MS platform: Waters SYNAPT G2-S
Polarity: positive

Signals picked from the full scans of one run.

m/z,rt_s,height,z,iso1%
221.128,108,3.6e3,-,-
178.086,108,3.1e3,-,-
248.128,108,2.7e3,-,-
205.098,108,2.5e3,-,-
311.167,108,2.2e3,-,-
164.107,108,1.4e3,-,-
117.072,108,1.3e3,-,-
639.117,108,1.1e3,-,-
250.145,108,9.7e2,-,-
447.092,109,6.7e3,-,-
149.096,109,4.3e3,-,-
406.207,109,3.3e3,-,-
131.086,109,3.0e3,-,-
167.107,109,2.7e3,-,-
198.113,109,2.5e3,-,-
152.107,109,1.9e3,-,-
279.093,109,1.5e3,-,-
106.065,109,1.2e3,-,-
232.117,109,1.1e3,-,-
204.102,109,1.0e3,-,-
195.101,110,6.4e3,-,-
243.066,110,5.6e3,-,-
158.060,110,4.0e3,-,-
316.212,110,3.8e3,-,-
289.070,110,3.4e3,-,-
327.140,110,3.2e3,-,-
175.148,110,3.2e3,-,-
207.065,110,2.6e3,-,-
276.158,110,2.5e3,-,-
427.136,110,1.9e3,-,-
215.070,110,1.8e3,-,-
242.139,110,1.8e3,-,-
132.044,110,1.8e3,-,-
119.086,110,1.4e3,-,-
141.019,110,1.3e3,-,-
173.096,110,9.3e2,-,-
320.161,110,7.6e2,-,-
280.118,110,5.7e2,-,-
227.139,111,7.0e3,-,-
166.123,111,6.1e3,-,-
387.162,111,4.6e3,-,-
246.170,111,3.1e3,-,-
168.102,111,2.1e3,-,-
334.139,111,1.2e3,-,-
423.163,111,9.7e2,-,-
223.133,111,9.2e2,-,-
225.149,111,8.2e2,-,-
346.197,111,8.1e2,-,-
181.086,112,4.7e3,-,-
425.153,112,4.5e3,-,-
266.139,112,4.2e3,-,-
160.076,112,3.5e3,-,-
163.076,112,2.8e3,-,-
135.081,112,2.1e3,-,-
211.133,112,1.9e3,-,-
297.181,112,8.6e2,-,-
189.127,113,7.4e3,-,-
166.087,113,6.7e3,-,-
409.182,113,6.2e3,-,-
180.066,113,6.2e3,-,-
123.044,113,5.7e3,-,-
158.096,113,5.3e3,-,-
243.135,113,4.9e3,-,-
207.138,113,4.7e3,-,-
132.102,113,4.6e3,-,-
231.113,113,4.3e3,-,-
145.028,113,3.9e3,-,-
247.130,113,3.2e3,-,-
201.124,113,3.2e3,-,-
168.081,113,2.2e3,-,-
270.135,113,1.9e3,-,-
147.117,113,1.6e3,-,-
177.091,113,1.4e3,-,-
219.138,113,1.4e3,-,-
177.055,115,6.8e3,-,-
447.092,115,6.4e3,-,-
331.133,115,4.6e3,-,-
151.112,115,4.3e3,-,-
143.072,115,3.2e3,-,-
123.117,115,3.2e3,-,-
343.136,115,2.8e3,-,-
158.080,115,2.5e3,-,-
151.075,115,1.9e3,-,-
340.176,115,1.6e3,-,-
272.094,115,1.3e3,-,-
162.022,115,1.1e3,-,-
324.229,115,9.1e2,-,-
151.039,115,6.3e2,-,-
146.096,116,6.9e3,-,-
163.123,116,4.1e3,-,-
161.108,116,3.9e3,-,-
176.107,116,2.9e3,-,-
128.071,116,2.8e3,-,-
122.060,116,2.6e3,-,-
357.152,116,2.6e3,-,-
148.075,116,2.3e3,-,-
247.111,116,2.0e3,-,-
220.097,116,2.0e3,-,-
176.072,116,2.0e3,-,-
132.081,116,1.9e3,-,-
215.103,116,1.6e3,-,-
187.109,116,1.2e3,-,-
267.134,116,1.2e3,-,-
328.223,116,7.2e2,-,-
550.343,117,3.4e3,-,-
131.086,117,3.1e3,-,-
191.143,117,2.0e3,-,-
425.177,117,1.8e3,-,-
186.113,117,1.8e3,-,-
555.297,117,1.6e3,-,-
159.092,117,1.5e3,-,-
305.150,117,1.5e3,-,-
173.133,117,1.4e3,-,-
229.104,117,8.4e2,-,-
172.060,118,3.0e3,-,-
287.055,118,2.4e3,-,-
105.070,118,1.1e3,-,-
170.060,118,8.0e2,-,-
179.107,119,3.7e3,-,-
240.122,119,3.3e3,-,-
136.076,119,2.5e3,-,-
296.161,119,1.8e3,-,-
125.096,119,1.7e3,-,-
211.108,119,1.2e3,-,-
151.112,120,4.7e3,-,-
133.101,120,2.5e3,-,-
107.086,120,1.8e3,-,-
316.120,120,1.6e3,-,-
233.118,120,7.9e2,-,-
303.154,121,6.7e3,-,-
244.100,121,4.6e3,-,-
123.117,121,3.9e3,-,-
342.191,121,3.8e3,-,-
325.137,121,3.4e3,-,-
153.055,121,2.0e3,-,-
195.077,121,1.9e3,-,-
177.103,121,1.6e3,-,-
216.139,121,1.2e3,-,-
380.180,121,1.1e3,-,-
427.192,121,1.1e3,-,-
192.138,121,1.0e3,-,-
183.101,121,1.0e3,-,-
205.123,121,9.8e2,-,-
154.123,122,5.9e3,-,-
196.097,122,2.8e3,-,-
283.115,122,2.7e3,-,-
236.091,122,2.6e3,-,-
360.191,122,1.5e3,-,-
325.123,122,1.4e3,-,-
262.109,122,1.4e3,-,-
253.143,122,8.2e2,-,-
133.065,122,4.3e2,-,-
255.133,123,5.5e3,-,-
118.065,123,4.5e3,-,-
353.084,123,3.1e3,-,-
137.096,123,2.1e3,-,-
192.102,123,2.0e3,-,-
207.100,123,1.6e3,-,-
206.081,123,1.5e3,-,-
213.124,123,1.0e3,-,-
251.088,124,6.5e3,-,-
210.110,124,4.3e3,-,-
242.139,124,3.8e3,-,-
144.044,124,3.0e3,-,-
252.121,124,2.9e3,-,-
264.122,124,2.0e3,-,-
241.105,124,1.4e3,-,-
269.136,124,1.3e3,-,-
410.105,124,1.2e3,-,-
302.196,124,1.0e3,-,-
250.144,124,1.0e3,-,-
301.121,124,8.6e2,-,-
276.159,124,8.3e2,-,-
268.118,124,6.8e2,-,-
214.144,124,5.4e2,-,-
123.045,125,2.9e3,-,-
163.039,125,2.8e3,-,-
193.086,125,1.8e3,-,-
174.055,125,1.6e3,-,-
229.086,125,7.8e2,-,-
243.113,126,6.6e3,-,-
253.154,126,6.1e3,-,-
191.107,126,5.7e3,-,-
194.081,126,5.6e3,-,-
149.096,126,5.6e3,-,-
187.123,126,5.2e3,-,-
249.110,126,4.9e3,-,-
182.118,126,4.7e3,-,-
274.107,126,4.7e3,-,-
265.155,126,4.6e3,-,-
329.153,126,3.4e3,-,-
227.128,126,3.2e3,-,-
120.081,126,3.1e3,-,-
167.107,126,2.6e3,-,-
131.085,126,2.3e3,-,-
260.149,126,2.0e3,-,-
145.102,126,1.9e3,-,-
266.102,126,1.3e3,-,-
173.096,126,5.3e2,-,-
150.092,127,5.8e3,-,-
162.092,127,3.5e3,-,-
163.112,127,3.2e3,-,-
219.102,127,2.9e3,-,-
343.136,127,2.6e3,-,-
197.117,127,2.4e3,-,-
267.121,127,2.2e3,-,-
289.071,127,2.1e3,-,-
365.156,127,1.6e3,-,-
121.101,127,1.5e3,-,-
189.091,127,1.3e3,-,-
145.050,127,1.2e3,-,-
135.117,127,9.5e2,-,-
127.039,127,7.8e2,-,-
194.119,127,7.7e2,-,-
283.165,127,6.7e2,-,-
181.123,127,5.6e2,-,-
159.081,127,5.0e2,-,-
225.160,128,3.9e3,-,-
209.154,128,2.2e3,-,-
425.178,128,2.1e3,1,28
461.107,128,1.8e3,-,-
161.096,128,1.3e3,-,-
267.157,128,1.1e3,-,-
265.106,128,9.0e2,-,-
144.102,128,5.8e2,-,-
170.096,129,4.6e3,-,-
211.144,129,3.6e3,-,-
309.130,129,1.5e3,-,-
171.101,129,1.0e3,-,-
281.150,129,9.4e2,-,-
139.075,129,8.6e2,-,-
206.045,129,5.9e2,-,-
147.044,131,5.5e3,-,-
287.092,131,2.0e3,-,-
147.080,131,1.7e3,-,-
280.116,131,1.5e3,-,-
159.116,131,8.4e2,-,-
441.174,131,6.2e2,-,-
237.149,131,5.8e2,-,-
592.297,132,4.6e3,1,42
134.097,132,2.6e3,-,-
355.173,132,2.3e3,-,-
291.101,132,1.8e3,-,-
245.095,132,1.7e3,-,-
273.076,132,1.3e3,-,-
171.117,132,5.7e2,-,-
439.160,132,4.0e2,-,-
198.113,133,7.3e3,1,14
239.139,133,6.4e3,-,-
192.102,133,5.2e3,-,-
165.091,133,4.3e3,-,-
279.134,133,4.3e3,-,-
109.101,133,2.9e3,-,-
155.106,133,2.0e3,-,-
152.107,133,1.9e3,-,-
170.118,133,1.9e3,-,-
123.080,133,1.9e3,-,-
222.131,133,1.5e3,-,-
207.101,133,1.4e3,-,-
223.134,133,9.6e2,-,-
387.126,133,9.2e2,-,-
201.125,133,8.0e2,-,-
211.097,133,5.7e2,-,-
345.152,134,3.3e3,-,-
193.122,134,2.3e3,-,-
344.153,134,2.1e3,-,-
316.122,134,1.9e3,-,-
181.050,134,1.2e3,-,-
175.112,134,1.1e3,-,-
464.257,134,6.2e2,-,-
102.013,134,5.1e2,-,-
161.132,134,4.2e2,-,-
297.167,135,4.1e3,-,-
223.095,135,3.4e3,-,-
160.076,135,2.7e3,-,-
373.148,135,2.4e3,-,-
307.115,135,2.3e3,-,-
221.154,135,8.5e2,-,-
281.136,135,6.8e2,-,-
204.069,135,4.7e2,-,-
184.097,136,3.0e3,-,-
197.117,136,1.9e3,-,-
164.038,136,1.8e3,-,-
263.089,136,1.3e3,-,-
301.120,136,1.1e3,-,-
254.138,136,8.0e2,-,-
252.160,136,5.7e2,-,-
594.303,136,3.9e2,-,-
121.028,137,7.4e3,-,-
267.080,137,6.3e3,-,-
360.147,137,5.5e3,-,-
357.151,137,5.2e3,-,-
351.138,137,3.5e3,-,-
344.206,137,3.0e3,-,-
306.132,137,2.2e3,-,-
463.254,137,2.0e3,-,-
153.090,137,1.5e3,-,-
235.133,137,1.4e3,-,-
267.136,137,1.1e3,-,-
463.087,137,9.2e2,-,-
311.182,137,6.0e2,-,-
144.102,137,3.7e2,-,-
327.202,138,4.9e3,-,-
239.125,138,4.6e3,-,-
269.172,138,2.6e3,-,-
249.110,138,1.8e3,-,-
181.122,138,1.7e3,-,-
342.137,138,1.6e3,-,-
242.139,138,1.2e3,-,-
302.105,138,9.6e2,-,-
253.154,138,9.3e2,-,-
159.091,139,1.2e3,-,-
305.102,139,8.4e2,-,-
166.123,139,5.1e2,-,-
268.154,139,3.7e2,-,-
282.132,140,3.0e3,-,-
251.127,140,2.3e3,-,-
328.211,140,2.1e3,-,-
333.124,140,1.5e3,-,-
183.101,140,6.8e2,-,-
149.060,140,5.4e2,-,-
975.207,140,4.6e2,-,-
221.117,140,3.5e2,-,-
326.196,141,7.0e3,-,-
123.044,141,5.7e3,-,-
554.222,141,1.8e3,-,-
255.120,141,1.3e3,-,-
262.017,141,1.3e3,-,-
188.107,141,8.4e2,-,-
237.110,141,8.2e2,-,-
271.107,141,7.1e2,-,-
229.119,141,6.7e2,-,-
559.176,141,6.0e2,-,-
283.164,141,4.5e2,-,-
174.092,142,4.7e3,-,-
211.130,142,3.7e3,-,-
369.152,142,2.0e3,-,-
293.148,142,1.8e3,-,-
299.127,142,1.7e3,-,-
267.121,142,1.3e3,-,-
162.055,142,9.5e2,-,-
209.153,142,6.8e2,-,-
211.170,142,6.1e2,-,-
275.100,144,2.6e3,-,-
396.168,144,9.5e2,-,-
160.077,144,6.5e2,-,-
249.148,144,4.2e2,-,-
111.080,145,6.4e3,-,-
180.138,145,5.1e3,-,-
109.101,145,4.8e3,-,-
425.178,145,2.7e3,-,-
151.112,145,2.6e3,-,-
297.168,145,2.1e3,-,-
123.117,145,2.1e3,-,-
207.065,145,1.7e3,-,-
233.154,145,1.7e3,-,-
246.111,145,1.5e3,-,-
299.091,145,1.2e3,-,-
359.165,145,1.1e3,-,-
442.172,145,1.1e3,-,-
284.092,145,8.3e2,-,-
309.127,145,5.1e2,-,-
116.071,145,4.7e2,-,-
377.078,145,4.0e2,-,-
147.045,145,3.8e2,-,-
175.148,146,4.2e3,-,-
427.192,146,2.3e3,-,-
251.164,146,1.0e3,-,-
177.127,146,9.8e2,-,-
193.158,146,9.0e2,-,-
169.086,146,7.7e2,-,-
423.163,146,4.1e2,-,-
469.073,147,6.4e3,-,-
242.139,147,2.6e3,-,-
215.071,147,1.7e3,-,-
329.152,147,1.1e3,-,-
178.123,147,7.6e2,-,-
264.121,148,4.5e3,-,-
224.128,148,3.9e3,-,-
426.175,148,3.8e3,-,-
304.121,148,1.3e3,-,-
322.131,148,1.2e3,-,-
120.081,148,9.9e2,-,-
309.182,148,4.0e2,-,-
182.129,149,2.6e3,-,-
241.104,149,1.5e3,-,-
385.145,149,1.3e3,-,-
288.124,149,4.6e2,-,-
327.142,149,3.7e2,-,-
369.152,150,3.1e3,-,-
178.086,150,2.6e3,1,12
150.091,150,2.1e3,-,-
224.092,150,1.0e3,-,-
132.081,150,9.7e2,-,-
401.180,150,8.4e2,-,-
287.055,150,8.3e2,-,-
328.176,150,7.7e2,-,-
219.101,150,3.5e2,-,-
234.149,151,6.7e3,-,-
223.096,151,2.3e3,-,-
